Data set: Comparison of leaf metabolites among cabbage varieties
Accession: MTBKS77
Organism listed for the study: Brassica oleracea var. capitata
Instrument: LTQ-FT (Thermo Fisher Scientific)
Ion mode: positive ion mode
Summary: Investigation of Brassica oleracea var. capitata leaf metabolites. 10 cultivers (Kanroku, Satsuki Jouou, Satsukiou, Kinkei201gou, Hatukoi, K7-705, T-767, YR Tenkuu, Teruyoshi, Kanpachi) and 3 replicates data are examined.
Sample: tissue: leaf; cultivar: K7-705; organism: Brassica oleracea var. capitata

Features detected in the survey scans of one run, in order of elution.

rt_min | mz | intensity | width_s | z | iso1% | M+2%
10.59 | 612.288 | 6.7e3 | 135 | - | - | -
10.59 | 269.809 | 6.7e3 | 19 | - | - | -
10.64 | 249.206 | 1.8e4 | 26 | - | - | -
10.64 | 198.185 | 1.4e4 | 41 | - | - | -
10.64 | 610.211 | 1.3e4 | 69 | 1 | 43 | -
10.71 | 391.284 | 1.2e4 | 11 | - | - | -
10.71 | 380.037 | 8.7e3 | 36 | - | - | -
10.71 | 810.954 | 6.2e3 | 70 | - | - | -
10.74 | 541.281 | 1.1e4 | 45 | - | - | -
10.77 | 171.076 | 1.3e4 | 11 | - | - | -
10.77 | 266.228 | 6.1e3 | 113 | - | - | -
10.81 | 469.353 | 4.4e4 | 30 | - | - | -
10.81 | 224.185 | 1.4e4 | 54 | - | - | -
10.81 | 324.207 | 1.2e4 | 11 | - | - | -
10.81 | 626.278 | 6.1e3 | 24 | - | - | -
10.86 | 332.134 | 2.4e4 | 11 | - | - | -
10.86 | 259.092 | 1.6e4 | 9 | - | - | -
10.86 | 236.182 | 1.2e4 | 15 | - | - | -
10.86 | 294.263 | 1.0e4 | 19 | - | - | -
10.86 | 359.744 | 7.4e3 | 30 | - | - | -
10.89 | 359.752 | 7.0e3 | 35 | - | - | -
10.96 | 811.401 | 1.6e4 | 37 | - | - | -
10.96 | 381.035 | 1.5e4 | 26 | - | - | -
10.96 | 391.284 | 1.3e4 | 10 | - | - | -
10.96 | 641.270 | 1.0e4 | 21 | - | - | -
10.99 | 382.029 | 1.5e4 | 31 | - | - | -
11.02 | 268.061 | 1.2e4 | 28 | - | - | -
11.02 | 269.814 | 7.1e3 | 22 | - | - | -
11.07 | 308.000 | 9.7e3 | 54 | - | - | -
11.07 | 539.620 | 9.2e3 | 45 | - | - | -
11.07 | 282.279 | 7.1e3 | 28 | - | - | -
11.07 | 810.453 | 6.2e3 | 135 | - | - | -
11.11 | 391.284 | 1.2e4 | 16 | - | - | -
11.11 | 309.997 | 6.8e3 | 28 | - | - | -
11.14 | 223.565 | 7.0e3 | 13 | - | - | -
11.17 | 307.584 | 1.3e4 | 8 | - | - | -
11.17 | 198.185 | 1.2e4 | 29 | - | - | -
11.17 | 294.263 | 9.5e3 | 18 | - | - | -
11.21 | 324.207 | 1.2e4 | 26 | - | - | -
11.21 | 382.029 | 1.0e4 | 13 | - | - | -
11.24 | 613.159 | 3.9e4 | 18 | - | - | -
11.24 | 307.077 | 1.4e4 | 16 | - | - | -
11.29 | 249.206 | 1.9e4 | 61 | - | - | -
11.29 | 334.149 | 1.2e4 | 14 | - | - | -
11.32 | 307.081 | 2.2e4 | 18 | - | - | -
11.32 | 274.006 | 8.8e3 | 26 | - | - | -
11.32 | 308.081 | 7.9e3 | 11 | - | - | -
11.35 | 382.029 | 9.8e3 | 21 | - | - | -
11.38 | 381.035 | 1.4e4 | 26 | - | - | -
11.38 | 224.185 | 1.4e4 | 36 | - | - | -
11.38 | 294.263 | 9.5e3 | 13 | - | - | -
11.38 | 198.185 | 8.3e3 | 10 | - | - | -
11.38 | 195.088 | 7.2e3 | 10 | - | - | -
11.42 | 267.236 | 6.8e3 | 15 | - | - | -
11.45 | 198.184 | 1.2e4 | 15 | - | - | -
11.53 | 470.356 | 2.2e4 | 69 | - | - | -
11.60 | 392.287 | 6.3e3 | 21 | - | - | -
11.64 | 540.946 | 2.8e4 | 39 | - | - | -
11.64 | 268.061 | 1.2e4 | 31 | - | - | -
11.67 | 469.353 | 4.6e4 | 50 | 1 | 46 | -
11.67 | 309.997 | 6.5e3 | 38 | - | - | -
11.72 | 266.232 | 3.8e4 | 50 | - | - | -
11.72 | 782.256 | 1.3e4 | 13 | - | - | -
11.72 | 198.185 | 1.1e4 | 34 | - | - | -
11.72 | 812.418 | 9.1e3 | 21 | - | - | -
11.72 | 539.628 | 8.8e3 | 17 | - | - | -
11.75 | 207.159 | 7.7e3 | 28 | - | - | -
11.82 | 294.264 | 8.9e3 | 26 | - | - | -
11.82 | 1104.704 | 6.4e3 | 22 | - | - | -
11.86 | 236.184 | 3.0e4 | 56 | - | - | -
11.86 | 1146.752 | 2.5e4 | 91 | 1 | 71 | -
11.86 | 391.284 | 1.4e4 | 13 | - | - | -
11.89 | 224.186 | 1.2e4 | 20 | - | - | -
11.89 | 268.061 | 1.2e4 | 21 | - | - | -
11.94 | 236.184 | 2.2e4 | 9 | - | - | -
11.94 | 324.207 | 1.3e4 | 13 | - | - | -
12.04 | 322.106 | 2.3e4 | 10 | - | - | -
12.04 | 132.101 | 1.5e4 | 16 | - | - | -
12.04 | 223.107 | 1.2e4 | 15 | - | - | -
12.04 | 1139.650 | 8.8e3 | 8 | - | - | -
12.07 | 1119.647 | 1.1e4 | 8 | - | - | -
12.10 | 132.102 | 4.2e4 | 8 | - | - | -
12.10 | 223.560 | 1.2e4 | 14 | - | - | -
12.10 | 382.029 | 1.2e4 | 41 | - | - | -
12.13 | 173.127 | 4.3e4 | 10 | - | - | -
12.13 | 811.404 | 2.8e4 | 23 | - | - | -
12.13 | 1495.751 | 2.2e4 | 25 | - | - | -
12.13 | 297.038 | 1.7e4 | 13 | - | - | -
12.13 | 610.273 | 1.5e4 | 118 | - | - | -
12.13 | 1102.622 | 1.2e4 | 19 | - | - | -
12.20 | 263.087 | 3.9e4 | 8 | - | - | -
12.20 | 263.145 | 3.7e4 | 11 | - | - | -
12.20 | 149.074 | 3.2e4 | 13 | - | - | -
12.23 | 313.119 | 3.4e4 | 9 | - | - | -
12.23 | 223.108 | 2.8e4 | 9 | - | - | -
12.23 | 1140.652 | 9.2e3 | 14 | - | - | -
12.26 | 297.039 | 3.1e4 | 9 | - | - | -
12.26 | 313.115 | 2.1e4 | 7 | - | - | -
12.26 | 811.908 | 2.0e4 | 13 | - | - | -
12.26 | 1124.679 | 2.0e4 | 30 | - | - | -
